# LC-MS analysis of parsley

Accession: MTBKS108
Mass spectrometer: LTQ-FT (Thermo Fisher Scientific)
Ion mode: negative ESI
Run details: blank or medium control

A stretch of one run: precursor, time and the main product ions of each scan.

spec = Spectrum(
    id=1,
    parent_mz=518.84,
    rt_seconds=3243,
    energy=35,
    mzs=np.array([482.38, 456.46, 450.97, 481.71, 500.82, 483.43, 472.10, 411.24, 429.18, 160.76, 473.33, 413.12, 447.07, 434.04, 343.38, 479.99, 442.31, 422.11, 491.51, 486.70]),
    intensities=np.array([999, 685, 499, 457, 421, 368, 293, 210, 161, 138, 134, 120, 116, 92, 78, 67, 61, 57, 57, 32])
)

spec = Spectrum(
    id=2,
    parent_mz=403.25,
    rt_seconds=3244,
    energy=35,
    mzs=np.array([357.21, 359.13, 385.08, 339.16, 306.93, 367.30, 310.90, 313.26, 365.17, 309.25, 341.13, 246.99, 289.02, 383.52, 381.99, 335.07, 351.15, 201.38, 199.24, 365.99, 231.01, 387.28, 315.45, 300.96, 275.12, 359.99, 238.78, 259.01, 375.40, 368.00, 187.23, 387.99, 158.88, 185.07]),
    intensities=np.array([999, 561, 380, 318, 203, 202, 175, 161, 127, 116, 101, 87, 86, 83, 78, 74, 70, 68, 67, 61, 51, 50, 50, 48, 41, 40, 38, 38, 38, 33, 32, 29, 27, 21])
)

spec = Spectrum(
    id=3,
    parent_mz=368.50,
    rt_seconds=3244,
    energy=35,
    mzs=np.array([350.19, 322.78, 351.38, 321.77, 219.86, 324.05, 324.92, 333.12, 229.38, 352.44, 291.41, 243.89, 309.11, 306.34, 287.08, 272.03, 335.36, 331.35, 340.90, 270.96, 268.40, 282.90, 280.06, 300.94, 240.06, 181.93]),
    intensities=np.array([999, 595, 585, 450, 403, 321, 280, 225, 206, 188, 171, 170, 167, 167, 151, 127, 118, 97, 77, 75, 73, 72, 63, 58, 55, 51])
)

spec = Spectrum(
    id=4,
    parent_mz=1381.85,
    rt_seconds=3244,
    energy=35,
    mzs=np.array([1382.13, 1290.91, 1321.79]),
    intensities=np.array([999, 538, 334])
)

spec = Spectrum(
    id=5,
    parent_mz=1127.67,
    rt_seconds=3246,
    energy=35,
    mzs=np.array([1020.03, 1006.37, 1098.55]),
    intensities=np.array([999, 894, 404])
)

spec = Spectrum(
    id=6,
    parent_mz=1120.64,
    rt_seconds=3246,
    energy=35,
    mzs=np.array([1066.54, 1120.25, 1057.51, 1040.78]),
    intensities=np.array([999, 222, 104, 61])
)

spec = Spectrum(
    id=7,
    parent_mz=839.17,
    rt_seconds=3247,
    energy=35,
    mzs=np.array([820.67, 793.00, 828.73, 776.30, 766.81, 821.38, 812.79, 825.41]),
    intensities=np.array([999, 934, 868, 382, 280, 229, 216, 180])
)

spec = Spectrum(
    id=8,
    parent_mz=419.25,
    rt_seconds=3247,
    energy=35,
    mzs=np.array([373.19, 355.15, 401.78, 401.10, 410.14, 383.65, 319.31, 375.04, 331.04, 351.59, 399.37, 412.11, 382.23, 283.03, 375.75, 245.07, 356.92, 277.84, 384.34, 327.20, 337.05, 304.94, 199.11]),
    intensities=np.array([999, 519, 331, 222, 133, 111, 107, 98, 91, 88, 85, 73, 61, 60, 60, 43, 43, 37, 36, 32, 29, 24, 21])
)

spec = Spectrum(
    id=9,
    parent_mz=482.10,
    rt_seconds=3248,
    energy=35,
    mzs=np.array([386.19, 446.20, 436.09, 463.96, 435.38, 221.82, 354.17, 414.62, 403.45, 359.49, 202.03, 283.90, 459.10, 294.32, 451.70, 444.14, 417.50, 378.84, 239.07, 442.55, 438.11, 400.13, 245.00, 439.05, 464.60, 309.39, 385.59, 420.92, 441.94, 336.35, 439.98, 357.21]),
    intensities=np.array([999, 613, 434, 410, 265, 237, 194, 194, 176, 168, 154, 152, 151, 144, 129, 112, 100, 93, 86, 82, 75, 75, 61, 61, 61, 54, 54, 54, 43, 43, 43, 39])
)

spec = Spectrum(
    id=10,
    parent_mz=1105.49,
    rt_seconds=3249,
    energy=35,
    mzs=np.array([1086.41, 1095.91, 756.16, 879.39, 1089.15]),
    intensities=np.array([999, 562, 485, 248, 127])
)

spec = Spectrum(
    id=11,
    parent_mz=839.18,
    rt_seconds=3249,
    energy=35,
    mzs=np.array([706.90, 803.01, 829.67, 803.94, 778.46, 797.54, 820.07, 793.57, 751.38, 835.98, 794.65, 591.28, 811.61]),
    intensities=np.array([999, 709, 606, 461, 414, 324, 324, 320, 313, 310, 280, 212, 190])
)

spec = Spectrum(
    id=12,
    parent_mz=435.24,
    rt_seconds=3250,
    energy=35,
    mzs=np.array([389.10, 416.76, 400.30, 397.61, 364.10, 305.16, 390.99, 277.00, 414.89, 371.18, 335.14, 415.55, 385.50, 333.77, 417.56, 343.20, 346.03, 211.02, 339.26, 205.23, 341.15, 337.34, 350.08, 369.40, 402.42, 289.11, 381.00, 372.19, 398.36, 367.14, 373.33, 156.88]),
    intensities=np.array([999, 331, 243, 230, 225, 196, 187, 164, 151, 148, 144, 135, 113, 106, 105, 93, 91, 84, 77, 67, 66, 59, 59, 57, 48, 47, 45, 40, 34, 34, 33, 29])
)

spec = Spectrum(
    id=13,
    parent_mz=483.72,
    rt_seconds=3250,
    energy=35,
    mzs=np.array([448.24, 437.17, 447.47, 464.96, 438.04, 426.91, 474.75, 266.33, 455.95, 387.28, 404.74, 440.03, 466.29, 389.21, 402.34, 239.43, 467.52, 335.20, 347.81, 382.19, 451.13, 221.86, 409.54, 277.44, 421.92, 330.98, 445.40, 356.46, 465.59]),
    intensities=np.array([999, 751, 684, 539, 460, 372, 336, 298, 275, 257, 193, 154, 142, 118, 115, 99, 89, 89, 86, 85, 82, 79, 69, 66, 56, 56, 50, 46, 24])
)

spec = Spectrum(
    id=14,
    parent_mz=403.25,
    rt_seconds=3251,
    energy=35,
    mzs=np.array([357.19, 385.09, 339.23, 360.04, 312.00, 305.51, 311.24, 303.32, 383.28, 313.25, 315.29, 289.14, 353.32, 307.04, 345.36, 271.13, 231.07, 358.81, 343.35, 174.83, 356.16, 366.98, 366.03, 297.30, 308.09, 365.02, 281.11, 137.13, 370.48, 158.88]),
    intensities=np.array([999, 566, 468, 179, 172, 166, 160, 129, 119, 92, 80, 79, 76, 70, 66, 61, 55, 54, 52, 51, 50, 46, 38, 37, 36, 35, 34, 34, 31, 23])
)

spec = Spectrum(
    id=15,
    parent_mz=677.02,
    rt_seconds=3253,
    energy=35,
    mzs=np.array([633.14, 668.14, 630.87, 587.34, 659.03, 662.93, 439.22, 455.25, 592.98, 648.72, 501.12, 615.39, 654.66, 613.30, 621.73, 589.15, 448.40, 579.10, 635.89, 659.75, 641.32]),
    intensities=np.array([999, 920, 882, 836, 834, 460, 458, 427, 393, 377, 324, 307, 294, 239, 236, 216, 199, 144, 109, 75, 68])
)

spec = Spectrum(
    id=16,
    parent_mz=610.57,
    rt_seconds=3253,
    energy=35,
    mzs=np.array([593.24, 592.10, 568.56, 510.22, 529.22, 606.54, 521.82, 578.84, 310.99, 548.31, 547.05, 514.65, 522.92, 541.71, 553.09, 565.04, 563.78, 567.71, 300.05]),
    intensities=np.array([999, 600, 465, 247, 242, 198, 175, 155, 153, 137, 117, 103, 99, 98, 84, 84, 60, 57, 51])
)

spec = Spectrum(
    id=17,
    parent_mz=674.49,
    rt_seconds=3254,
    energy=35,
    mzs=np.array([578.08, 656.89, 651.63, 664.90, 656.07, 630.88, 629.15, 650.76, 470.18, 582.50, 626.64, 623.67, 666.04, 568.43, 674.67, 607.15, 460.03, 627.74]),
    intensities=np.array([999, 803, 788, 656, 564, 509, 439, 400, 390, 370, 293, 280, 250, 222, 196, 115, 114, 100])
)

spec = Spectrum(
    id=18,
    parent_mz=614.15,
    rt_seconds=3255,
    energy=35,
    mzs=np.array([490.29, 565.68, 567.71, 614.05, 604.70, 596.20, 569.13, 527.01, 570.35, 577.43, 579.56, 518.63, 544.85, 605.51, 593.69, 340.31, 226.40, 351.47, 379.33, 545.71, 566.74, 596.80, 520.35, 540.21, 525.76]),
    intensities=np.array([999, 928, 914, 899, 779, 588, 584, 427, 358, 312, 282, 268, 264, 237, 234, 221, 173, 158, 144, 137, 132, 131, 96, 93, 61])
)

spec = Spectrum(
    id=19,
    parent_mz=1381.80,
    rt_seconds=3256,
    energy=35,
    mzs=np.array([1240.98, 1365.91]),
    intensities=np.array([999, 338])
)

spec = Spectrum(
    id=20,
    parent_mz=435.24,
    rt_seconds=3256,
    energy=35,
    mzs=np.array([389.05, 371.14, 391.05, 416.64, 392.02, 400.21, 396.86, 339.24, 353.18, 322.13, 373.92, 415.03, 389.74, 336.03, 375.29, 234.92, 283.30, 295.13, 365.14, 297.10, 341.27, 289.06, 434.98, 299.56, 301.36]),
    intensities=np.array([999, 217, 160, 149, 131, 114, 112, 109, 65, 58, 57, 54, 50, 45, 43, 33, 30, 27, 26, 25, 25, 24, 24, 22, 21])
)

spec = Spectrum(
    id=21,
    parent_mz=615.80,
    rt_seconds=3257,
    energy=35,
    mzs=np.array([606.79, 589.13, 527.19, 597.35, 569.98, 550.64, 518.74, 458.25, 470.48, 553.20, 601.13, 579.00, 586.31, 325.66, 428.34, 571.90, 569.29, 558.83, 520.39, 571.20]),
    intensities=np.array([999, 858, 548, 485, 433, 399, 325, 320, 292, 273, 265, 247, 214, 210, 203, 193, 185, 163, 116, 69])
)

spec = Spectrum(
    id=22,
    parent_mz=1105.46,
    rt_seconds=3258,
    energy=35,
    mzs=np.array([1105.39, 1086.06, 1026.77, 1009.43]),
    intensities=np.array([999, 775, 316, 264])
)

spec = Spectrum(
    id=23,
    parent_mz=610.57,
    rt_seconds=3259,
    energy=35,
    mzs=np.array([592.12, 564.28, 592.82, 514.55, 597.86, 527.19, 573.84, 568.50, 557.69, 501.15, 505.35, 575.35, 590.81, 521.47, 572.02, 547.94]),
    intensities=np.array([999, 466, 461, 293, 290, 277, 228, 200, 158, 133, 127, 92, 83, 58, 48, 43])
)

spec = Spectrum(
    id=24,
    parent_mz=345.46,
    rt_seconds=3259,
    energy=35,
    mzs=np.array([327.29, 281.15, 300.48, 283.27, 299.25, 211.00, 328.35, 298.61, 301.35, 303.21, 285.23, 309.19, 317.01, 331.28, 315.58, 270.94, 302.34, 249.13, 311.35, 217.03, 202.96, 207.41, 255.08, 267.00, 144.19, 310.55, 184.94]),
    intensities=np.array([999, 199, 198, 153, 145, 142, 141, 132, 120, 89, 85, 79, 68, 64, 56, 48, 45, 44, 41, 40, 40, 31, 27, 23, 23, 22, 22])
)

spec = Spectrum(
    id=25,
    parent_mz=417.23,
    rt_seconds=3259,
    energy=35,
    mzs=np.array([371.36, 373.32, 353.09, 399.09, 303.18, 327.23, 249.07, 389.17, 267.06, 162.76, 270.79, 359.19, 360.05, 408.67, 321.23, 341.09, 392.29, 374.56, 186.03, 217.07, 401.38, 355.26, 379.07, 335.63, 380.95, 348.83, 382.13, 400.19, 286.28, 345.04, 196.85]),
    intensities=np.array([999, 387, 379, 372, 187, 179, 121, 114, 108, 108, 104, 95, 83, 80, 67, 62, 58, 55, 52, 52, 50, 50, 50, 48, 40, 39, 37, 37, 33, 30, 25])
)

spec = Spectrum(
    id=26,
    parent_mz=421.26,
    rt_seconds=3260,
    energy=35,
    mzs=np.array([357.43, 375.26, 325.19, 403.02, 353.22, 339.25, 386.32, 385.22, 376.85, 336.57, 404.14, 299.52, 331.25, 378.13, 384.06, 272.56, 383.12, 321.89, 343.35, 257.14, 309.76, 416.39, 227.24, 281.33, 337.98, 372.84, 247.11, 306.56, 342.39]),
    intensities=np.array([999, 926, 500, 493, 315, 240, 219, 213, 175, 174, 154, 117, 102, 101, 87, 82, 80, 71, 70, 65, 60, 57, 56, 51, 44, 44, 32, 32, 29])
)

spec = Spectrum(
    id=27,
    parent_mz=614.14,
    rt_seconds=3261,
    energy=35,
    mzs=np.array([567.54, 595.98, 570.45, 568.68, 549.80, 556.64, 551.48, 591.18, 583.01, 578.39, 595.22, 569.83, 596.83, 497.31, 546.05, 517.23, 613.92, 591.99]),
    intensities=np.array([999, 598, 594, 513, 427, 357, 356, 321, 314, 314, 314, 304, 300, 276, 163, 147, 142, 93])
)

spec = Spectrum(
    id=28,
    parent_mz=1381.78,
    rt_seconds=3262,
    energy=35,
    mzs=np.array([1363.08, 1381.93, 1296.53]),
    intensities=np.array([999, 699, 286])
)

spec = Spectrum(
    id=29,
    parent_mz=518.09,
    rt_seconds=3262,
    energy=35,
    mzs=np.array([482.14, 472.17, 473.92, 446.26, 471.08, 501.01, 463.47, 517.82, 449.87, 489.71, 480.19, 428.12, 412.32, 390.15, 344.99, 505.88, 499.88, 344.16, 445.27, 372.19, 267.23, 502.65, 456.52, 455.48, 461.40]),
    intensities=np.array([999, 410, 329, 308, 294, 257, 232, 193, 189, 183, 145, 128, 108, 104, 74, 72, 55, 53, 51, 47, 45, 41, 33, 31, 30])
)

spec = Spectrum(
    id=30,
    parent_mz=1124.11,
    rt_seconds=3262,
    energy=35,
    mzs=np.array([819.87, 976.48, 1096.52, 1035.88]),
    intensities=np.array([999, 342, 277, 131])
)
